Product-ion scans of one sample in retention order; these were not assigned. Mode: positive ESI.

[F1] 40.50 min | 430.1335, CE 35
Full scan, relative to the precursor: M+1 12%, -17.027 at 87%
> 33 %:
395.0279 412.9513
8–33 %:
377.1825 412.2178
≤ 8 %:
358.9890 411.1261

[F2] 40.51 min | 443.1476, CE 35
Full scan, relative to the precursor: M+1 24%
> 33 %:
251.0743
8–33 %:
193.0408
≤ 8 %:
161.0179 234.1567 425.2125

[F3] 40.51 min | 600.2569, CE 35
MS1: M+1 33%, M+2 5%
> 33 %:
564.4556 582.1885
8–33 %:
308.1204 417.3147 435.3983 452.2430 453.3276 546.4077 563.8333 581.5871

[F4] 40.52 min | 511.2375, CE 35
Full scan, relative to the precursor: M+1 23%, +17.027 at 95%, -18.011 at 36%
> 33 %:
446.8126 492.3408 493.1821
8–33 %:
281.3536 348.4058 365.2164 380.2422 467.2945 475.1733 493.9673

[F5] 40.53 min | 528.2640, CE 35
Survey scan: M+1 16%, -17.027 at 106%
> 33 %:
399.0585 510.4052 511.3881 519.2154
8–33 %:
395.1571 467.3823 483.3178 489.4371 492.5482 509.6749

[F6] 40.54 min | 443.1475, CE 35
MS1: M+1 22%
> 33 %:
251.1713
8–33 %:
193.1007
≤ 8 %:
161.0622 234.0497

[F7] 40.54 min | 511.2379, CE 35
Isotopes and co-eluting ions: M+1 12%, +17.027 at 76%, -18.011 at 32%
> 33 %:
475.3215 492.5877 493.4520
8–33 %:
380.2841 382.2512 447.3077 465.1641 467.2727 496.2905 502.1757

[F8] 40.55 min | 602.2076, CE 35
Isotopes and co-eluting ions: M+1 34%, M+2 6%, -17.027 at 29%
> 33 %:
565.3198 566.3456 583.2869 584.2803
8–33 %:
309.1389 436.3737 437.3479 453.9926 455.2896 547.2955

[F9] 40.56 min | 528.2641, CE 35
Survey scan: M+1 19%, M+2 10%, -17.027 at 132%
> 33 %:
366.3102 399.1457 484.3945 510.2946
8–33 %:
338.9355 381.2117 395.2360 492.5081 511.2586 519.2388

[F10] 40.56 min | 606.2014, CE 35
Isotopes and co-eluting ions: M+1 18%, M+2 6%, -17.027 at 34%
> 33 %:
230.9824 393.0759 408.9292 410.8462 588.6476
8–33 %:
374.8694 392.4160 410.2021 426.8290 589.3826

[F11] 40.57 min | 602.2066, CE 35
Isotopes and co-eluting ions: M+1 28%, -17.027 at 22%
> 33 %:
565.3414 566.4658 583.2214 584.2368
8–33 %:
308.1354 437.3312 454.1871 455.1517 547.1838 548.4111

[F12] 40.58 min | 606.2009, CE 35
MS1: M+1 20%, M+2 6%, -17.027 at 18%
> 33 %:
392.9924 410.8455 588.4838
8–33 %:
230.9216 248.9046 374.8325 408.6829 409.3373 426.7126 589.3974

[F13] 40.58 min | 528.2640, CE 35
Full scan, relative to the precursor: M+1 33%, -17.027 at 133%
> 33 %:
366.4056 399.2227 510.4949
8–33 %:
296.1891 323.2800 382.4143 395.2282 467.5335 492.4045 509.8375

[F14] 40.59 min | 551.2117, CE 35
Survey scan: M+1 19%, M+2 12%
> 33 %:
353.2399 533.2509
8–33 %:
371.1069 375.1345 388.9436 421.3136 485.0726 503.2680 507.3731 515.5566

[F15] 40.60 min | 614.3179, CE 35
> 33 %:
449.4675 578.2328 596.2325
8–33 %:
208.9672 308.1917 436.8856 453.4258 539.4252 548.6456 570.3023

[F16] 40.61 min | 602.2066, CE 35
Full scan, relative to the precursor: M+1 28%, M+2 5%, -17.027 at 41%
> 33 %:
565.2975 583.1951 584.3292
8–33 %:
308.2238 309.1888 436.2695 437.3020 455.1932 566.3132 593.2987

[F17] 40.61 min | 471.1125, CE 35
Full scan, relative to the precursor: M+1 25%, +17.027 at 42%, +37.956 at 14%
> 33 %:
223.0425
≤ 8 %:
231.0211 309.1729 427.2575 434.9557 452.2936 453.2274

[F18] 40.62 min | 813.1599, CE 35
> 33 %:
271.1637 433.2342 565.2759 681.2010
8–33 %:
317.0928 519.2529 547.2728 595.2751 727.2303
≤ 8 %:
795.2776

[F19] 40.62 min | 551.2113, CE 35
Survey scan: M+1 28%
> 33 %:
353.1299 532.1751 533.1301
8–33 %:
249.0530 375.0458 385.2308 421.3194 422.3323 515.4883 541.8577

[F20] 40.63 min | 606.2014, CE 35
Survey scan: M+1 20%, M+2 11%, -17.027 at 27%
> 33 %:
392.9026 409.1343 410.8040 588.5641 589.3176
8–33 %:
231.1075 248.9876 374.9465 393.9605 467.2466

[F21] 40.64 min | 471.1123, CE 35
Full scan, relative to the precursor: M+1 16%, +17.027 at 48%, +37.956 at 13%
> 33 %:
223.0427
8–33 %:
427.3885
≤ 8 %:
231.0827 435.1760 452.3164 453.2762

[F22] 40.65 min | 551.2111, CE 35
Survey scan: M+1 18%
> 33 %:
353.1999 532.6385 533.3931
8–33 %:
371.2596 375.1885 422.2928 462.8972 515.2280 531.0345 541.7447

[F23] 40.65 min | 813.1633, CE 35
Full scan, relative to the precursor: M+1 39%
> 33 %:
271.1571 433.2475 565.1858 681.2023
8–33 %:
317.2066
≤ 8 %:
547.2979 595.3928 651.1588 727.1686 795.2709

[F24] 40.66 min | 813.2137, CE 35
> 33 %:
271.1537 433.1402 565.2474 681.2676
8–33 %:
317.1977 519.1910 547.2426 795.3599
≤ 8 %:
359.1582 651.2221

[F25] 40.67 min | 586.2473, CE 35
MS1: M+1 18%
> 33 %:
191.1179 209.0995 231.1501 423.2541 550.9625 555.3820 567.4141 568.3997
8–33 %:
388.9717 424.3746

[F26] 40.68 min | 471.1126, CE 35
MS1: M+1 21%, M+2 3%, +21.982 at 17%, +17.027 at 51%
> 33 %:
223.1013
8–33 %:
427.3510
≤ 8 %:
231.0112 435.0448 452.2878 453.2460

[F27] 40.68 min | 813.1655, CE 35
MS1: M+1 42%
> 33 %:
271.1681 433.2060 565.2399 681.2833
8–33 %:
317.2307 547.3185 651.3175 795.3250
≤ 8 %:
359.2189 595.1841

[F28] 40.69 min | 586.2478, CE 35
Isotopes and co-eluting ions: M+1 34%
> 33 %:
191.0004 231.0696 542.3357 551.0466 568.3965
8–33 %:
389.1824 423.1776 550.3879 555.3493 567.1097

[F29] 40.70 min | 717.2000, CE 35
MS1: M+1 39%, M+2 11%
> 33 %:
540.9150 588.2250 635.5845 673.4835 681.2723 698.7449 699.4677
8–33 %:
507.4832 543.3472 639.5511

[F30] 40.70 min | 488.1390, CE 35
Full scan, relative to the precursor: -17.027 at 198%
> 33 %:
223.0784 333.2724 335.1819 443.2976 469.3503 470.3472 471.0779
8–33 %:
400.2293 442.4314 444.1669

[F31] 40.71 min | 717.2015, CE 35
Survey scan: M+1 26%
> 33 %:
555.3359 570.7399 643.9551 677.6097 694.9565 698.1454 699.2694
8–33 %:
541.4421 642.0338 680.3602

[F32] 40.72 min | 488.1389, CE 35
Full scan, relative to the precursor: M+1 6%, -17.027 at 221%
> 33 %:
223.1605 444.3159 469.3698 470.2866 471.0052
8–33 %:
355.2456 358.2417 400.1762 403.3419 479.0894

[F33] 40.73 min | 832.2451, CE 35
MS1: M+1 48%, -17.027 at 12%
> 33 %:
490.1127 670.1760
8–33 %:
549.1921 652.3569 814.3945
≤ 8 %:
446.1978 547.3704 813.4390

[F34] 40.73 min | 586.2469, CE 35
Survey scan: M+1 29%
> 33 %:
191.0975 208.9999 231.0721 389.0179 511.5182 550.3087 551.0443 555.4485 567.5117 568.3812

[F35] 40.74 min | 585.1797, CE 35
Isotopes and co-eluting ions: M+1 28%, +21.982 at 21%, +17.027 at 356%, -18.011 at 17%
> 33 %:
423.4741 437.3046 566.3316 567.3682
8–33 %:
249.1141 422.1884 509.5750 526.9625 537.3345 539.1439

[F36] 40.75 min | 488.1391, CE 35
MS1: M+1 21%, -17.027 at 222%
> 33 %:
223.0758 443.1858 469.2772 470.3935 471.1264
8–33 %:
333.2666 335.1954 363.3975 444.3255 451.1317

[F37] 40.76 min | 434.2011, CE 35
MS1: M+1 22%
> 33 %:
254.9078 258.8842 284.9509 294.9349 416.4741
8–33 %:
189.0945 201.0220 219.0583 391.1840 415.4051

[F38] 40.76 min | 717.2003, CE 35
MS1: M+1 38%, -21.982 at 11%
> 33 %:
412.3854 526.5090 540.2677 541.4922 555.3031 673.3372 684.6124 686.4006 698.5450 699.4087

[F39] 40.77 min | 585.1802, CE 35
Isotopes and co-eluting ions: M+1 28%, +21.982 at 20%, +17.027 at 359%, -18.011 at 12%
> 33 %:
566.4478 567.3384 575.8153
8–33 %:
283.0508 423.3840 437.3159 455.1734 456.2916 495.1835 549.3269

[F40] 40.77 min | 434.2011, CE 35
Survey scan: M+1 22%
> 33 %:
249.0466 284.1012 391.1410 418.2454
8–33 %:
230.9956 274.0771 295.9587 392.2141 400.2471 417.3528

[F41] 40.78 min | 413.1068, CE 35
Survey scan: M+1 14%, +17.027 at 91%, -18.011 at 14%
> 33 %:
251.1465 394.4359 395.2891
8–33 %:
377.1924
≤ 8 %:
147.1382 163.0453 205.1684 331.8084 367.2404 376.4153

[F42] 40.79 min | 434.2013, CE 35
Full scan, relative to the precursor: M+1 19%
> 33 %:
255.0774 258.8654 284.9554 294.9958
8–33 %:
189.0826 201.0188 219.1915 241.0399 415.2236 416.3201

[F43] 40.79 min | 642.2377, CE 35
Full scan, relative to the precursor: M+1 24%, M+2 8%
> 33 %:
341.1362 605.7356 623.5448 624.4194
8–33 %:
466.4451 479.3599 513.4109 554.4946 558.9851 589.4175

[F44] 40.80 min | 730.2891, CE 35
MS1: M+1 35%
> 33 %:
344.2355 579.8598 641.5850 643.8679 663.3350 709.0498 711.5464 712.4955
8–33 %:
523.5752 686.7894

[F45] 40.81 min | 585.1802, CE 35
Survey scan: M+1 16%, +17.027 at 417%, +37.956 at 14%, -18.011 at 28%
> 33 %:
420.2030 541.3549 566.3287 567.3681
8–33 %:
407.3851 423.4025 455.2756 503.9304 548.5121 550.5640

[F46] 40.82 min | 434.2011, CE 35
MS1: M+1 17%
> 33 %:
254.9648 258.8189 284.9256 294.9734
8–33 %:
133.0224 189.0055 201.1068 219.0513 240.9609 416.4034

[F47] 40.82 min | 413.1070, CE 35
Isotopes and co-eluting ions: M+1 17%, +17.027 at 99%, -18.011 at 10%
> 33 %:
251.0486
8–33 %:
395.1812
≤ 8 %:
162.9864 205.1381 301.2648 310.2383 377.1136 390.0834 403.7859

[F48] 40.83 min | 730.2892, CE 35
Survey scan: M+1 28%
> 33 %:
700.9626 712.1599
8–33 %:
461.5242 477.0859 479.2057 485.5812 568.1014 569.5499 621.1493 651.2864

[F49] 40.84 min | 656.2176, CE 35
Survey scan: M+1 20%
> 33 %:
233.1364 379.1790 589.8899 615.2427 637.1984 638.4286
8–33 %:
527.0951 567.5234 611.5181 647.2695

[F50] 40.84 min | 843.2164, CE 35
> 33 %:
301.0987 463.1525 549.1906 681.3979 711.2171
8–33 %:
625.1311 680.7949 757.2089
≤ 8 %:
286.2058 505.2039

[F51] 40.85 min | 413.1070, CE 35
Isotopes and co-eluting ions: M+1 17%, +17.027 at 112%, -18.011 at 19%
> 33 %:
251.0488
8–33 %:
394.4010 395.1816
≤ 8 %:
163.0771 325.0798 366.8719 377.1743

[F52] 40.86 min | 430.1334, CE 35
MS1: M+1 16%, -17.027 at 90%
> 33 %:
394.9781 412.8138
8–33 %:
377.1897
≤ 8 %:
146.9696 359.0587 411.3926

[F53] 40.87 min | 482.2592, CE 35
> 33 %:
464.3320
8–33 %:
418.5064 437.3230 446.4921 463.4349 465.0911 472.8178
≤ 8 %:
395.3641 420.3663 439.4030

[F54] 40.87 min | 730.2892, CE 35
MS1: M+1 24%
> 33 %:
522.6177 568.0538 711.5920 712.4820 718.1625
8–33 %:
434.9232 494.2711 601.3839 605.3049 693.4163

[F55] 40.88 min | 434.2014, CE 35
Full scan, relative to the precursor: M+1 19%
> 33 %:
248.9029 284.2010 391.0856 418.1335
8–33 %:
135.0995 230.7478 294.9084 315.1410 382.9666 417.3239

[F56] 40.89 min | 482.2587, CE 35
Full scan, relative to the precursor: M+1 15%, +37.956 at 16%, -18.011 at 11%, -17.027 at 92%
> 33 %:
464.3591
8–33 %:
395.3039 439.3801 446.4554 463.4259 465.4224 473.0512
≤ 8 %:
313.2549 353.0400 418.4714

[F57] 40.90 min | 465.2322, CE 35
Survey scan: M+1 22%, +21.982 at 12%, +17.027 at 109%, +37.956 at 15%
> 33 %:
429.2022 447.3958
8–33 %:
267.1804 308.1257 378.3385 379.2423 392.3646 435.1436 442.0959 455.6543

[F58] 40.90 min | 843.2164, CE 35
> 33 %:
301.0843 463.1335 549.1568 681.2921 711.2179
8–33 %:
286.0669 825.3395
≤ 8 %:
667.3979 756.9843 799.4091

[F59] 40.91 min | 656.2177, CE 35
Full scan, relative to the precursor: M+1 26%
> 33 %:
379.1003 459.0718 572.6769 573.3958 589.6043 609.6335 635.6294 637.1474 638.2742 645.3660

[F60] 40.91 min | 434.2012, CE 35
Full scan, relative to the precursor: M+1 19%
> 33 %:
249.0200 284.0443 390.9927 418.2774
8–33 %:
231.0099 255.9212 295.9507 298.2219 362.6941 400.9820

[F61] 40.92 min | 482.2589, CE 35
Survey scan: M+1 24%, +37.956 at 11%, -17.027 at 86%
> 33 %:
463.5044 464.4028 465.3039
8–33 %:
394.2170 395.3889 396.2695 421.7041 436.3419 437.3613 447.5274

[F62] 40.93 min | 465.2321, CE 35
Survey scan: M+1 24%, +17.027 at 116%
> 33 %:
446.4798 447.3162
8–33 %:
287.1147 303.3457 377.1793 379.1847 403.2809 412.1576 420.7445 448.1872

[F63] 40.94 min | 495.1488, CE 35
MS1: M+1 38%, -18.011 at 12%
> 33 %:
247.1136 451.2547 477.0045
8–33 %:
347.2275 409.0982 449.3286 459.1972 476.0112 477.8192 485.3877

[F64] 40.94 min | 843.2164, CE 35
> 33 %:
301.1142 463.1435 549.2151 681.2535 711.2741
8–33 %:
258.1059 286.0624
≤ 8 %:
595.1690 756.9777 799.4860

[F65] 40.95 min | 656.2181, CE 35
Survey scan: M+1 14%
> 33 %:
379.1210 590.7337 612.6258 637.3120 638.4917
8–33 %:
396.8859 429.3587 609.8878 626.7040 640.7214

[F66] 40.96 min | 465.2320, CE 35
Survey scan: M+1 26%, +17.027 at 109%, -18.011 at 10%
> 33 %:
403.3904 446.4001 447.2516
8–33 %:
336.1581 401.4728 412.2065 421.2238 429.2473 455.6750 456.4998

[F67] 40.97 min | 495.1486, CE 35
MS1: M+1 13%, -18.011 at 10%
> 33 %:
247.2647 451.1873 477.2022 486.2580
8–33 %:
363.3549 409.2601 449.1695 450.1695 476.1436 478.2404

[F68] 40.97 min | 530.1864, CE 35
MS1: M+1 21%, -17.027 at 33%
> 33 %:
229.1581 247.1302 477.0558 495.0105
8–33 %:
365.2175 383.2330 401.1838 494.1802 512.2835
≤ 8 %:
459.0334

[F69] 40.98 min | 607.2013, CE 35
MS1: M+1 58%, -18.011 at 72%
> 33 %:
445.2717
8–33 %:
411.1786 444.1641 588.3931 589.3879
≤ 8 %:
340.9291 392.1953 408.7885 426.2135 441.4340

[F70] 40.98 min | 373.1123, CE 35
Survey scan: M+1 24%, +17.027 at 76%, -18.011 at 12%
> 33 %:
354.2660 355.0914
8–33 %:
178.9435 196.9970 310.2521 327.2003 329.3885 341.2944 356.0533 364.2609

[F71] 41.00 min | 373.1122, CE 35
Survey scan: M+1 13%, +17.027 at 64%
> 33 %:
354.3449 355.2863
8–33 %:
179.1408 197.0888 210.9382 284.3374 327.1635 337.2462 343.0413
≤ 8 %:
363.7831

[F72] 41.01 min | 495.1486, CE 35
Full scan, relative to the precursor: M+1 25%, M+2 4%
> 33 %:
247.1328 450.4068 476.3881 477.2350
8–33 %:
319.1989 353.8324 391.2428 414.0874 449.2899 454.1227

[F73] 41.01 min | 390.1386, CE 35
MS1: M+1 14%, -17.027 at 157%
> 33 %:
373.0179
8–33 %:
197.0600 355.1470 372.3063
≤ 8 %:
210.9551

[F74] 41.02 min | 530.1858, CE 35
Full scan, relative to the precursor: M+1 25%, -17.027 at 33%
> 33 %:
247.1412 494.8487
8–33 %:
229.1588 365.2924 401.1444 458.9614 476.1208 477.0958 494.1375 512.3897

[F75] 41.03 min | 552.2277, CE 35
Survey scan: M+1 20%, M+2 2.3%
> 33 %:
211.1089
8–33 %:
170.0845
≤ 8 %:
179.1160 325.0620 372.0621 508.2331 534.3775

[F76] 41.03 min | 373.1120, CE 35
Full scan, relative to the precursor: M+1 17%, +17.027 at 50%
> 33 %:
196.9839 355.2081
8–33 %:
179.0297 284.8987 300.2998 327.2809 328.0024 337.3579 356.8083 364.1151

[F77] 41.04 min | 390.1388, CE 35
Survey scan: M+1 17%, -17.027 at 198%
> 33 %:
372.7898
8–33 %:
197.0520 355.1898
≤ 8 %:
211.2221 371.0278

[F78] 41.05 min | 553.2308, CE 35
> 33 %:
211.0509 212.0851
8–33 %:
170.0790 179.0851 535.3227
≤ 8 %:
479.0533 509.3115 520.5760 531.0842 534.3156

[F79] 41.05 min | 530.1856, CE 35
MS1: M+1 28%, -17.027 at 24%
> 33 %:
247.1182 477.0345 494.9035
8–33 %:
229.1566 401.1968 459.0336 494.0711 512.2520
≤ 8 %:
433.2067 511.2635

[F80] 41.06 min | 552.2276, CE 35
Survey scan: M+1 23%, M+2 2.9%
> 33 %:
211.0197
8–33 %:
170.0664
≤ 8 %:
178.9840 325.0375 534.2355

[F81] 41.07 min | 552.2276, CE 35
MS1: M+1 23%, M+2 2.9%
> 33 %:
211.0512 212.1231
8–33 %:
170.0982 179.1378 534.2222 535.2849
≤ 8 %:
488.5023 508.1696 509.4500 543.4167

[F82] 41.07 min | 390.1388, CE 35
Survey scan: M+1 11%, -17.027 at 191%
> 33 %:
373.0191
8–33 %:
197.0169 355.0821 372.4005
≤ 8 %:
371.4135

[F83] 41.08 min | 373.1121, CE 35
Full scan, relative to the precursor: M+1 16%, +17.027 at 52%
> 33 %:
328.2204 355.3473 356.2322
8–33 %:
211.0936 253.0520 271.8712 308.0177 351.2260 357.1833 358.1747

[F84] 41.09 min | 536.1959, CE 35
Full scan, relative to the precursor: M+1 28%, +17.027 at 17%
> 33 %:
181.0225 320.9854 356.1602 403.3345 492.3439
8–33 %:
320.2934 338.9294 491.3896 517.3373 518.3174

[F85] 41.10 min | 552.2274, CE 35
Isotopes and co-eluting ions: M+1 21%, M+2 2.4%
> 33 %:
211.0144 212.0644
8–33 %:
170.0362 488.1655 535.3204
≤ 8 %:
171.1450 178.9460 180.1622 478.8854 534.5635

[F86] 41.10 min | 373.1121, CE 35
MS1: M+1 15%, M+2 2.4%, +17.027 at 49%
> 33 %:
328.1978 355.2438 356.2338
8–33 %:
233.2757 301.6873 308.1379 313.3038 323.1147 357.1261 364.3249

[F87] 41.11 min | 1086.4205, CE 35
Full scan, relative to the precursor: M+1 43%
> 33 %:
335.2960 615.2990 837.4569 924.8174 1040.7896 1065.2440
8–33 %:
644.4651 888.9445 1067.9729

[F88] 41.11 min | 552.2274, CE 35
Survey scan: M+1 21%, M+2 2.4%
> 33 %:
392.3102 473.2546
8–33 %:
211.1126 212.1086 287.2166
≤ 8 %:
213.0547 311.2561 368.2836 535.4512 536.4951

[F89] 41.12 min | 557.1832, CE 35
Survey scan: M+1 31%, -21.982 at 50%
> 33 %:
395.2185

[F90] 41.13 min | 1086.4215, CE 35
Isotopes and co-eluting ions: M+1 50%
> 33 %:
779.5531 910.7772 942.0455 953.9878 1067.8208
8–33 %:
562.5798

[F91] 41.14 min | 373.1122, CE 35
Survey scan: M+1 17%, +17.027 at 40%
> 33 %:
308.0177 328.1967 355.2672 356.1335
8–33 %:
197.0200 198.0740 272.0614 311.1923 330.3087 357.1601

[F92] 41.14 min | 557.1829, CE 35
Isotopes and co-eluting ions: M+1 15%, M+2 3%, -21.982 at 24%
> 33 %:
395.1777

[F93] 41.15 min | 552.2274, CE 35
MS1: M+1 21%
> 33 %:
392.1762 473.1976
8–33 %:
211.0226 212.0570 287.2047
≤ 8 %:
213.1392 311.1644 368.1015 473.9807 536.3777

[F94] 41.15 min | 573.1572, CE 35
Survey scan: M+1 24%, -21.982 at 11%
> 33 %:
443.2037
8–33 %:
297.1538 411.1329 444.3362 497.3103
≤ 8 %:
206.1357 265.2152 298.1754 554.3303 555.3598

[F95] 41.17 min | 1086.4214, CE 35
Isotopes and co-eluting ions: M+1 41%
> 33 %:
574.1995 805.7738 883.9974 906.1604 954.1722 1040.6791 1068.2778
8–33 %:
606.4725

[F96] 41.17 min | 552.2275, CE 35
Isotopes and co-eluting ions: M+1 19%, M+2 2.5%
> 33 %:
392.1589 473.1473
8–33 %:
211.0858 212.0615 287.1747 536.2601
≤ 8 %:
179.1023 213.0442 311.2598 535.2540

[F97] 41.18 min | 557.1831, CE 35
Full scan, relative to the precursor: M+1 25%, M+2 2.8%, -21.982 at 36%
> 33 %:
395.2137

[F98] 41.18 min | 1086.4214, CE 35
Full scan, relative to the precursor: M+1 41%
> 33 %:
941.4014 1006.4928 1069.2908
8–33 %:
665.5953 829.4995 924.3711 967.3579 1059.9167

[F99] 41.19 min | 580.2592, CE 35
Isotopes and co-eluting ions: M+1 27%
> 33 %:
211.0518
8–33 %:
170.0296 179.0025 562.3968
≤ 8 %:
208.0617 271.0930 417.4280 418.2233 561.5947

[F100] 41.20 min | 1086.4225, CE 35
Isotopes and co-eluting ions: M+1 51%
> 33 %:
645.5623 839.6444 932.8831 954.6340

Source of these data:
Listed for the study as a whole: Petroselinum crispum, blank sample
Acquired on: LTQ-FT (Thermo Fisher Scientific)
Run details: tissue: root; organism: Petroselinum crispum; cultivar: Paramount; treatment: cultivation shelf grown
Data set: LC-MS analysis of parsley
